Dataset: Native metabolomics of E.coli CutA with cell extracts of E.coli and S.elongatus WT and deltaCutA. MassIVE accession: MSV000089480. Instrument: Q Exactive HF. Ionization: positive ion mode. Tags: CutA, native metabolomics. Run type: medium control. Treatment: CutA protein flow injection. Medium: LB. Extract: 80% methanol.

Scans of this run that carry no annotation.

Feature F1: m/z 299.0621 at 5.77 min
71.054 56;
91.058 75;
126.879 55;
220.206 124;
220.231 123;
266.999 58;
281.051 67;
283.031 211;
285.029 120;
299.062 999

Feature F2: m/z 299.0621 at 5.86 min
78.884 44;
83.058 42;
91.025 49;
91.058 52;
249.790 52;
281.050 53;
283.031 186;
299.062 999

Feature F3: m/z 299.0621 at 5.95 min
91.058 56;
124.888 43;
170.787 53;
179.233 47;
201.140 49;
220.207 138;
220.234 98;
283.031 182;
284.026 43;
285.030 84;
299.062 999

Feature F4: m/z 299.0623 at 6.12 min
52.045 57;
85.076 54;
184.796 64;
220.212 208;
267.000 71;
267.715 63;
283.030 177;
285.030 77;
299.062 999

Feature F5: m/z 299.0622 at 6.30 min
99.940 55;
220.213 241;
267.001 85;
267.113 54;
281.048 94;
283.030 217;
285.029 126;
299.062 999

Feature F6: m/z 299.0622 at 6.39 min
73.047 53;
91.058 79;
96.976 48;
220.226 203;
281.052 86;
283.031 199;
299.062 999

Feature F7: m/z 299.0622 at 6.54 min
136.086 49;
220.219 224;
281.053 80;
283.031 154;
285.029 75;
299.062 999

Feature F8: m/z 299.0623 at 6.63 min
220.221 246;
267.000 53;
283.031 205;
283.211 64;
285.029 81;
299.062 999

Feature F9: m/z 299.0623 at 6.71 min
57.978 48;
73.048 68;
142.022 48;
220.212 174;
265.941 59;
283.031 166;
285.028 95;
299.062 999

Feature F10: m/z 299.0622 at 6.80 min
50.041 45;
220.228 199;
281.055 59;
283.031 180;
285.028 111;
299.062 999

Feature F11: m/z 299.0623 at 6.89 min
91.058 71;
158.171 50;
220.216 190;
281.050 57;
283.031 167;
299.062 999

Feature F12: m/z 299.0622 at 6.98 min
61.927 51;
220.210 128;
220.236 119;
267.000 75;
281.051 81;
283.030 233;
285.028 75;
299.062 999

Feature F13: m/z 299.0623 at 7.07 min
220.216 203;
266.997 62;
283.030 239;
285.027 104;
299.062 999

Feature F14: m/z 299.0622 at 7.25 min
195.979 65;
220.223 275;
283.030 215;
285.026 77;
299.062 999

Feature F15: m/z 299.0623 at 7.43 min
70.104 71;
201.936 56;
204.231 66;
220.147 63;
220.211 104;
220.236 118;
266.999 65;
283.030 173;
285.027 106;
299.062 999

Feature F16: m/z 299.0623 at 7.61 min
91.058 57;
214.237 61;
219.993 62;
220.220 274;
266.998 87;
283.031 221;
285.029 132;
299.062 999

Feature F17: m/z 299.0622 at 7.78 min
89.943 62;
220.210 105;
220.235 190;
281.051 103;
283.030 147;
299.063 999

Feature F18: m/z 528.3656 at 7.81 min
100.024 69;
153.138 81;
154.123 999;
171.149 686;
178.219 63;
204.117 61;
224.752 108;
300.261 62;
323.235 148;
341.244 70;
428.810 65

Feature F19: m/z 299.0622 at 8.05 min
73.037 57;
220.230 229;
237.196 64;
283.031 118;
285.030 99;
299.062 999

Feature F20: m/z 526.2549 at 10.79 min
74.097 127;
140.068 999;
194.969 42;
218.746 227;
285.795 48;
303.316 60

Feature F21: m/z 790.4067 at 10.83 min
57.071 39;
71.050 46;
83.050 94;
101.060 43;
175.016 320;
227.047 23;
231.078 71;
275.068 115;
331.131 999;
387.194 612

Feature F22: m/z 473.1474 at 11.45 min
75.890 45;
83.050 45;
110.933 42;
175.016 122;
205.025 45;
224.766 58;
266.979 74;
331.130 202;
406.453 44;
409.174 284;
417.084 143;
473.147 999

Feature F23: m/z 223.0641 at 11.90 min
91.058 246;
93.055 150;
149.024 999;
207.034 148;
223.063 333

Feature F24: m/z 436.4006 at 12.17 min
57.071 84;
74.097 999;
186.179 51;
195.146 61;
196.250 60;
219.068 135;
219.093 164;
303.332 93

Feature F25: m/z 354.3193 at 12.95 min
57.071 68;
61.011 569;
62.990 107;
67.055 72;
71.086 189;
75.027 231;
77.006 237;
79.022 609;
81.001 82;
93.037 596;
95.017 999;
102.038 80;
107.053 126;
117.073 528;
118.032 91;
121.068 80;
131.089 302;
135.084 104;
147.084 106;
154.103 68;
313.292 156;
331.303 113

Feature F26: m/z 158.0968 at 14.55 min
57.034 25;
72.082 104;
113.060 120;
116.071 21;
158.097 999

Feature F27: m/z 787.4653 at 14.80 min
227.059 52;
285.735 52;
303.310 113;
303.347 105;
322.231 54;
323.220 105;
561.451 999;
568.575 60;
628.058 57

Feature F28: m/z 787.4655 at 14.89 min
67.069 40;
134.115 47;
303.336 148;
321.964 50;
323.221 94;
353.266 104;
561.354 70;
561.449 999

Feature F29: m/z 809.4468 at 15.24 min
60.035 23;
89.936 36;
198.966 38;
270.986 179;
271.166 67;
288.998 38;
301.214 69;
329.028 272;
475.297 26;
553.207 364;
582.520 26;
583.253 545;
809.446 999

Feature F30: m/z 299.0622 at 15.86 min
51.966 56;
97.090 60;
234.833 63;
281.052 111;
283.029 206;
285.026 84;
299.063 999
